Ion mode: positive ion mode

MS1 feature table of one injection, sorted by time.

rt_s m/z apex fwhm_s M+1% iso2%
678 364.065 5.0e4 10 - -
678 188.055 4.6e4 42 - -
678 745.992 3.8e4 25 - -
678 304.033 3.8e4 30 - -
678 184.006 3.7e4 6 - -
680 382.078 1.7e5 19 - -
680 292.118 1.7e5 15 - -
680 531.981 1.4e5 21 - -
680 266.087 1.1e5 45 - -
680 301.053 6.0e4 16 - -
681 766.852 9.7e4 40 - -
681 530.133 6.7e4 16 - -
681 829.255 4.7e4 20 - -
681 832.174 4.1e4 15 - -
683 160.037 4.2e5 12 - -
683 159.040 2.4e5 12 - -
683 744.082 1.7e5 15 25 -
683 289.114 8.9e4 16 - -
683 74.023 8.1e4 13 - -
683 512.122 5.6e4 13 - -
683 383.069 5.6e4 15 - -
683 281.099 5.5e4 79 - -
683 132.042 5.1e4 7 - -
683 381.082 4.7e4 21 - -
683 334.089 4.5e4 19 - -
683 147.055 4.0e4 223 - -
683 243.026 3.7e4 9 - -
684 319.113 2.0e5 13 - -
684 88.039 2.0e5 15 - -
684 116.034 9.9e4 15 - -
684 906.189 9.6e4 13 - -
684 829.089 5.8e4 30 - -
684 354.091 5.2e4 7 - -
686 431.102 2.3e5 13 - -
687 434.105 2.4e5 13 - -
687 489.085 1.2e5 51 - -
687 484.276 1.1e5 17 - -
687 216.003 7.9e4 13 - -
687 215.007 5.6e4 12 - -
687 462.978 5.3e4 25 - -
687 172.061 4.3e4 18 - -
689 242.642 4.5e5 17 23 -
689 828.089 3.1e5 36 62 -
689 827.921 2.2e5 30 33 -
689 375.114 1.9e5 15 - -
689 906.008 1.3e5 11 - -
689 365.068 1.2e5 18 - -
689 994.107 8.5e4 29 - -
689 233.015 5.4e4 39 - -
689 449.077 4.6e4 12 - -
689 362.119 4.0e4 12 - -
690 180.087 4.1e5 70 - -
690 710.648 1.7e5 30 - -
690 287.087 1.6e5 15 - -
690 249.071 1.3e5 17 - -
690 184.108 1.2e5 110 - -
690 360.113 1.2e5 15 - -
690 993.306 1.1e5 41 70 -
690 203.150 1.0e5 20 - -
690 290.145 6.4e4 15 - -
690 307.066 5.8e4 14 - -
690 993.104 5.6e4 35 - -
690 248.983 4.7e4 42 - -
692 631.169 3.1e5 11 23 -
692 205.082 1.5e5 17 - -
692 469.000 1.0e5 33 - -
692 158.045 9.1e4 14 - -
692 424.156 8.0e4 14 - -
692 452.151 7.3e4 15 - -
692 408.161 7.3e4 12 - -
692 410.073 5.3e4 35 - -
692 269.077 4.9e4 11 - -
692 406.058 4.6e4 15 - -
692 475.203 4.2e4 11 - -
692 557.083 3.8e4 14 - -
693 993.506 1.3e5 39 - -
693 405.022 5.5e4 20 - -
693 621.943 4.8e4 17 - -
693 305.079 3.9e4 11 - -
695 710.362 3.8e5 36 - -
695 363.150 3.4e5 14 14 -
695 710.505 2.6e5 41 - -
695 350.155 2.4e5 14 16 -
695 709.647 2.4e5 29 - -
695 621.568 1.7e5 24 - -
695 621.443 1.5e5 27 - -
695 621.192 1.4e5 20 64 -
695 828.756 1.2e5 32 - -
695 621.067 8.7e4 20 - -
695 406.019 6.9e4 15 - -
695 480.989 4.3e4 35 - -
696 232.014 2.2e5 44 - -
696 408.106 5.0e4 17 - -
696 177.087 4.9e4 23 - -
696 620.071 4.1e4 18 - -
698 828.256 3.3e5 35 - -
698 462.992 2.6e5 35 18 -
698 828.423 2.4e5 32 - -
698 621.317 1.8e5 26 42 -
698 993.906 1.1e5 21 - -
698 827.755 9.7e4 18 - -
698 461.996 7.1e4 21 - -
698 404.025 5.8e4 18 - -
698 230.027 4.6e4 36 - -
699 993.706 1.6e5 33 - -
699 482.997 1.6e5 29 20 -
699 446.022 1.4e5 32 - -
699 330.029 1.3e5 30 - -
699 712.647 8.4e4 40 - -
699 710.791 8.0e4 24 - -
699 254.087 4.0e4 42 - -
699 414.951 3.8e4 29 - -
701 252.993 4.5e5 36 7 -
701 408.006 4.8e4 32 - -
701 388.087 4.6e4 15 - -
701 412.962 4.4e4 21 - -
702 196.982 7.4e4 30 - -
702 394.090 7.3e4 21 - -
702 295.051 4.8e4 41 - -
702 247.988 4.6e4 42 - -
702 297.056 4.5e4 23 - -
702 313.064 4.0e4 8 - -
702 994.506 3.9e4 12 - -
702 179.048 3.9e4 34 - -
704 290.098 3.5e5 18 13 -
704 712.505 1.2e5 37 - -
704 746.098 1.2e5 14 30 -
704 268.967 8.1e4 35 - -
704 355.027 7.9e4 35 - -
704 645.131 5.9e4 15 - -
704 304.077 5.7e4 12 - -
704 334.984 5.2e4 29 - -
704 162.998 3.9e4 20 - -
705 338.071 2.2e5 18 - -
705 712.218 1.4e5 44 - -
705 351.066 6.1e4 12 - -
705 623.568 4.9e4 15 - -
705 308.109 4.5e4 9 - -
705 498.971 4.5e4 23 - -
707 362.062 1.7e5 12 - -
707 343.084 1.2e5 12 - -
707 712.791 6.4e4 35 - -
707 711.932 5.8e4 23 - -
707 322.069 4.6e4 12 - -
707 215.066 4.2e4 32 - -
708 234.077 1.8e5 43 - -
708 311.112 1.0e5 17 - -
710 712.075 1.1e5 30 22 -
711 831.089 6.3e4 46 - -
711 831.255 4.3e4 31 - -
713 712.361 1.2e5 35 - -
713 238.038 1.1e5 14 - -
713 172.024 8.6e4 14 - -
713 250.051 5.5e4 29 - -
713 831.422 4.0e4 35 - -
714 70.570 4.0e4 8 - -
716 307.083 2.1e5 14 22 -
716 651.114 9.7e4 14 23 -
716 174.998 3.7e4 15 - -
717 164.103 3.5e5 21 6 -
717 146.165 1.5e5 18 - -
717 618.163 1.1e5 14 - -
717 157.170 9.2e4 129 - -
717 231.043 8.0e4 14 - -
717 613.210 5.8e4 12 - -
717 613.106 5.5e4 12 - -
717 613.116 3.8e4 8 - -
717 255.008 3.7e4 20 - -
719 262.050 4.1e5 38 - -
719 277.103 3.0e5 15 - -
719 669.078 2.6e5 15 25 49
719 641.148 2.1e5 14 22 -
719 657.123 1.6e5 15 26 -
719 175.181 6.7e4 80 - -
719 675.086 6.2e4 14 - -
719 89.107 5.9e4 21 - -
719 117.114 5.4e4 23 - -
719 484.116 5.0e4 14 - -
719 70.570 4.4e4 8 - -
719 454.096 4.2e4 14 - -
719 208.093 4.1e4 20 - -
719 612.126 3.9e4 17 - -
719 284.099 3.8e4 104 - -
721 259.092 7.4e4 12 - -
721 195.025 7.0e4 15 - -
721 905.916 5.0e4 8 - -
721 191.139 4.9e4 20 - -
721 207.109 4.7e4 18 - -
721 590.089 4.5e4 14 - -
722 248.076 7.0e4 18 - -
722 236.051 4.5e4 12 - -
722 556.137 4.3e4 12 - -
722 996.505 4.0e4 23 - -
724 278.087 4.2e4 18 - -
725 464.097 1.9e5 37 19 -
725 340.028 5.8e4 29 - -
725 322.078 5.3e4 12 - -
725 996.905 4.0e4 35 - -
727 263.087 3.5e5 14 10 -
727 245.077 1.3e5 14 - -
